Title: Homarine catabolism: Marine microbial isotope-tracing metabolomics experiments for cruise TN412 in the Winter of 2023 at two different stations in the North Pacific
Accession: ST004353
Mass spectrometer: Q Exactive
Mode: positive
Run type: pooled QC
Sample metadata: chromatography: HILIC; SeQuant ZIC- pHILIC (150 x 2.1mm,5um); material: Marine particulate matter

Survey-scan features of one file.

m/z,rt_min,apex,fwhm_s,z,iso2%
94.546,13.91,9.6e4,13,-,-
62.061,13.93,4.2e5,9,-,-
203.053,13.97,1.7e5,9,-,-
75.056,14.00,2.4e5,14,-,-
74.061,14.00,2.4e5,12,-,-
121.068,14.00,5.5e4,29,-,-
98.072,14.02,2.9e5,16,-,-
85.077,14.02,1.5e5,8,-,-
103.087,14.02,7.1e4,8,-,-
60.058,14.02,4.9e4,6,-,-
130.933,14.08,6.2e4,88,-,-
83.536,14.08,5.0e4,22,-,-
62.061,14.10,3.4e5,9,-,-
95.050,14.12,1.1e5,22,-,-
75.056,14.13,2.3e5,8,-,-
244.935,14.13,7.5e4,93,-,-
83.015,14.15,1.9e5,83,-,-
223.987,14.15,6.4e4,128,-,-
212.938,14.15,6.0e4,86,-,-
179.997,14.15,6.0e4,84,-,-
154.948,14.18,9.5e4,103,-,-
238.988,14.18,6.9e4,120,-,-
77.039,14.18,5.0e4,30,-,-
94.546,14.19,1.0e5,19,-,-
178.963,14.19,6.3e4,109,-,-
236.953,14.21,7.7e4,125,-,-
318.112,14.21,7.0e4,105,-,-
158.015,14.22,1.5e5,110,-,-
239.985,14.22,7.3e4,75,-,-
157.980,14.24,5.2e4,93,-,-
95.050,14.25,1.2e5,7,-,-
125.020,14.25,5.1e4,71,-,-
140.004,14.27,1.7e5,125,-,-
118.035,14.27,9.4e4,136,-,-
132.966,14.29,5.1e4,65,-,-
198.008,14.30,5.1e4,111,-,-
60.058,14.32,5.1e4,5,-,-
62.061,14.33,4.2e5,11,-,-
61.040,14.33,3.4e5,118,-,-
84.012,14.33,2.5e5,164,-,-
114.956,14.33,9.1e4,29,-,-
269.011,14.33,8.0e4,137,-,-
190.956,14.35,7.2e4,79,-,-
124.038,14.36,8.3e4,38,-,-
101.985,14.36,5.8e4,127,-,-
137.984,14.39,8.4e4,11,-,-
95.050,14.41,9.2e4,11,-,-
88.076,14.42,2.6e5,35,1,-
60.058,14.42,5.8e4,10,-,-
313.000,14.45,1.1e5,124,-,-
94.546,14.47,1.1e5,28,-,-
62.061,14.49,4.1e5,32,-,-
81.045,14.49,7.8e4,104,-,-
137.984,14.50,8.4e4,9,-,-
126.041,14.50,8.0e4,131,-,-
98.072,14.52,4.2e5,23,1,-
122.007,14.53,3.8e5,64,-,-
253.965,14.53,7.1e4,51,-,-
239.022,14.55,1.6e5,90,-,-
142.054,14.55,7.7e4,137,-,-
240.022,14.55,6.1e4,47,-,-
171.959,14.55,5.2e4,71,-,-
151.035,14.55,4.9e4,41,-,-
165.067,14.56,3.8e5,52,-,-
142.052,14.56,2.4e5,211,-,-
237.987,14.56,1.7e5,124,-,-
199.042,14.56,1.3e5,71,-,-
163.033,14.56,6.5e4,38,-,-
143.011,14.56,5.3e4,37,-,-
114.092,14.58,4.1e5,47,-,-
183.029,14.58,1.9e5,129,-,-
195.975,14.58,1.2e5,126,-,-
231.983,14.58,1.2e5,75,-,-
221.023,14.58,7.1e4,43,-,-
96.081,14.58,5.6e4,136,-,-
227.018,14.58,5.2e4,64,-,-
241.019,14.59,5.9e4,74,-,-
95.050,14.62,6.8e4,8,-,-
197.009,14.64,3.4e5,79,-,-
225.021,14.64,1.6e5,126,-,-
137.984,14.64,7.5e4,6,-,-
73.077,14.67,2.4e5,8,-,-
96.958,14.67,1.3e5,198,-,-
155.982,14.69,3.2e5,132,-,-
88.076,14.69,2.5e5,28,-,-
128.954,14.70,2.8e5,16,-,-
199.006,14.75,5.7e4,37,-,-
122.007,14.76,4.1e5,8,-,-
75.056,14.76,3.4e5,48,-,-
180.044,14.76,2.0e5,37,-,-
219.989,14.76,8.1e4,55,-,-
64.017,14.76,7.3e4,32,-,-
62.982,14.78,1.1e5,14,-,-
137.984,14.78,8.7e4,11,-,-
143.049,14.79,2.8e5,91,-,-
157.029,14.79,1.0e5,55,-,-
103.087,14.79,9.4e4,10,-,-
140.021,14.79,9.2e4,42,-,-
240.998,14.79,5.5e4,83,-,-
220.133,14.81,5.3e4,67,-,-
122.007,14.82,4.3e5,7,-,-
162.929,14.82,8.2e4,31,-,-
182.024,14.82,7.8e4,57,-,-
112.051,14.82,5.3e4,6,-,-
91.543,14.82,4.8e4,7,-,-
173.993,14.84,6.0e4,112,-,-
95.050,14.86,8.6e4,6,-,-
60.058,14.86,5.1e4,11,-,-
104.107,14.87,1.2e5,24,-,-
125.045,14.87,8.2e4,219,-,-
223.945,14.89,7.3e4,4,-,-
282.970,14.89,7.0e4,4,-,-
241.943,14.89,4.9e4,4,-,-
224.979,14.90,2.6e5,5,-,-
284.004,14.90,6.9e4,6,-,-
258.955,14.90,5.9e4,6,-,-
240.957,14.90,5.2e4,8,-,-
60.058,14.93,5.2e4,9,-,-
292.014,14.96,1.0e5,39,-,-
112.087,14.98,4.0e5,4,-,-
110.072,14.98,3.1e5,21,-,-
97.077,14.98,3.0e5,5,-,-
140.082,14.98,2.8e5,5,-,-
82.538,14.98,2.5e5,20,-,-
137.082,14.98,2.4e5,5,-,-
99.056,14.98,2.3e5,124,-,-
122.072,14.98,2.2e5,11,-,-
117.066,14.98,2.2e5,5,-,-
470.882,14.98,1.7e5,34,1,32
126.066,14.98,1.7e5,4,-,-
125.071,14.98,1.6e5,41,-,-
597.959,14.98,1.5e5,13,-,-
102.067,14.98,1.5e5,5,-,-
257.933,14.98,1.3e5,5,-,-
111.056,14.98,1.3e5,21,-,-
128.082,14.98,1.2e5,4,-,-
396.914,14.98,1.2e5,15,-,-
136.087,14.98,1.2e5,9,-,-
154.098,14.98,1.1e5,4,-,-
87.056,14.98,1.1e5,9,-,-
149.082,14.98,1.1e5,5,-,-
179.093,14.98,1.1e5,4,-,-
115.087,14.98,1.0e5,4,-,-
262.888,14.98,9.6e4,4,-,-
152.082,14.98,9.5e4,5,-,-
179.010,14.98,9.2e4,12,-,-
156.077,14.98,9.1e4,6,-,-
69.045,14.98,9.1e4,4,-,-
155.093,14.98,9.0e4,5,-,-
131.082,14.98,9.0e4,4,-,-
281.920,14.98,8.9e4,7,-,-
87.092,14.98,8.9e4,5,-,-
166.098,14.98,8.8e4,5,-,-
120.957,14.98,8.6e4,5,-,-
111.092,14.98,8.1e4,6,-,-
114.066,14.98,8.0e4,5,-,-
127.087,14.98,8.0e4,5,-,-
141.066,14.98,7.8e4,4,-,-
297.897,14.98,7.6e4,5,-,-
183.965,14.98,7.6e4,4,-,-
116.082,14.98,7.4e4,4,-,-
89.072,14.98,7.4e4,19,-,-
322.947,14.98,7.2e4,8,-,-
170.093,14.98,6.8e4,8,-,-
167.093,14.98,6.8e4,5,-,-
129.066,14.98,6.7e4,5,-,-
193.108,14.98,6.6e4,5,-,-
142.061,14.98,6.5e4,5,-,-
153.077,14.98,6.4e4,5,-,-
165.077,14.98,6.3e4,6,-,-
141.077,14.98,6.2e4,6,-,-
100.051,14.98,6.2e4,5,-,-
100.040,14.98,6.2e4,5,-,-
194.104,14.98,6.2e4,5,-,-
99.067,14.98,6.1e4,8,-,-
123.067,14.98,6.1e4,33,-,-
181.109,14.98,6.1e4,5,-,-
151.098,14.98,6.0e4,7,-,-
146.092,14.98,5.9e4,6,-,-
108.056,14.98,5.9e4,28,-,-
136.062,14.98,5.5e4,12,-,-
139.098,14.98,5.3e4,4,-,-
148.087,14.98,5.2e4,12,-,-
142.098,14.98,5.0e4,6,-,-
145.097,14.98,5.0e4,5,-,-
475.837,14.98,4.8e4,5,-,-
236.985,14.99,2.3e5,29,-,-
235.951,14.99,2.0e5,10,-,-
85.077,14.99,1.9e5,6,-,-
102.034,14.99,1.9e5,65,-,-
95.044,14.99,1.9e5,95,-,-
367.971,14.99,1.6e5,11,-,-
111.039,14.99,1.5e5,39,-,-
482.966,14.99,1.4e5,14,-,-
252.965,14.99,1.3e5,17,-,-
103.051,14.99,8.9e4,15,-,-
713.888,14.99,5.5e4,11,-,-
114.092,15.01,4.3e5,29,-,-
481.904,15.01,4.1e5,15,-,-
317.991,15.01,4.1e5,23,1,23
